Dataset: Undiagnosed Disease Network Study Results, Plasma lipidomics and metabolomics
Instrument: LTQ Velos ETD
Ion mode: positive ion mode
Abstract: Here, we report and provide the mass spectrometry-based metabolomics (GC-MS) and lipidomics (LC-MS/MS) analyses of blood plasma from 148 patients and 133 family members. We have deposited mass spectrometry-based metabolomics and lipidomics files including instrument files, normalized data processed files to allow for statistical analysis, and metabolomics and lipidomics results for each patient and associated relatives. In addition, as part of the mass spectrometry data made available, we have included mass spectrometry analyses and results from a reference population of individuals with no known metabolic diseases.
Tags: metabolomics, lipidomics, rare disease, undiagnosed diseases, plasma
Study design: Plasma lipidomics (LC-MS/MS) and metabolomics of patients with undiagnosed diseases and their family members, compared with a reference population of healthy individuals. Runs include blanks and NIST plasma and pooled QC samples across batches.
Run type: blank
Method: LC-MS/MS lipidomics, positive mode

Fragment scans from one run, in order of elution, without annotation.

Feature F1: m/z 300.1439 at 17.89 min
95.0239 0.13
106.0273 0.14
158.0985 0.13
185.1904 0.14
211.0464 0.13
214.0895 0.10
226.2653 0.16
239.8637 0.10
242.2466 0.17
243.1036 0.11
244.1172 0.06
246.1022 0.25
252.0492 0.09
257.1770 0.16
258.0769 0.14
259.1648 0.11
282.2671 0.32
283.1139 1.00

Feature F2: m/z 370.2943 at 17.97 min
95.1307 0.05
123.0612 1.00
154.0893 0.32
199.0316 0.30
217.1709 0.10
339.3015 0.10

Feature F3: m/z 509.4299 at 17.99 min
123.0550 0.03
154.0340 0.24
356.1893 1.00
357.2432 0.03
478.4135 0.27
491.1649 0.05

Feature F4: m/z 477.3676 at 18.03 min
307.9896 0.10
320.7428 0.15
337.2187 0.40
341.1018 0.16
357.2718 0.12
359.2509 0.31
365.3062 0.18
392.3005 0.18
396.8026 0.09
404.1959 0.10
417.3539 0.22
418.4977 0.17
419.2149 0.30
419.9295 0.15
435.3492 0.15
441.2745 0.13
459.3032 1.00
460.3151 0.98

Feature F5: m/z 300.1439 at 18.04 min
150.9030 0.08
198.0819 0.06
200.2418 0.27
215.1192 0.40
241.2777 0.09
242.8051 0.10
256.9330 0.24
263.0769 0.39
269.9543 0.12
272.1422 0.14
282.1522 0.86
283.1310 1.00

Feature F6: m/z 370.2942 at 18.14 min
81.0576 0.09
98.0978 0.06
123.0256 1.00
154.0937 0.40
199.1490 0.27
217.1667 0.07
339.2978 0.09
352.2475 0.03

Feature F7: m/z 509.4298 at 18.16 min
154.0560 0.25
356.2570 1.00
357.2211 0.05
478.4127 0.29
479.3613 0.04
491.3698 0.04
492.3194 0.03

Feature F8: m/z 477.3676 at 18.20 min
165.0797 0.16
306.2964 0.16
337.2933 0.23
339.2188 0.13
360.7567 0.32
361.6940 0.17
390.3590 0.15
392.1357 0.24
392.9174 0.14
395.1789 0.21
417.0502 0.31
419.4004 0.22
421.3762 0.25
449.7904 0.14
459.3325 1.00
460.3116 0.94
468.8513 0.24
477.3661 0.66

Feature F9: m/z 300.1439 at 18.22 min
91.9918 0.03
139.0104 0.06
165.0501 0.04
166.1341 0.08
198.9768 0.06
200.0620 0.07
212.0650 0.22
224.1712 0.19
240.1374 0.05
242.2102 0.21
255.0653 0.20
256.0223 0.04
258.2589 0.10
268.0969 0.04
270.2050 0.07
282.1970 0.29
283.0246 1.00

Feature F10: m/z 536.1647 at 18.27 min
147.0657 0.19
149.0449 0.37
167.0555 0.03
221.0844 0.13
223.0638 0.10
281.0512 1.00
299.0616 0.46
326.9658 0.13
341.0178 0.17
344.9763 0.11
359.0287 0.08
415.0368 0.47
503.1084 0.03

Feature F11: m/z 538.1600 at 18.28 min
147.0655 0.31
149.0448 0.59
151.0414 0.16
221.0842 0.16
223.0660 0.13
281.0511 0.86
282.0515 0.41
283.0483 1.00
299.0610 0.41
300.0618 0.19
301.0589 0.47
328.9633 0.18
343.0151 0.22
346.9739 0.15
361.0264 0.11
415.0361 0.11
416.0366 0.13
417.0345 0.82

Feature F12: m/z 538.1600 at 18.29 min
280.9731 0.13
281.9749 0.06
282.9908 0.15
504.9640 0.47
520.3886 0.09
521.0190 1.00
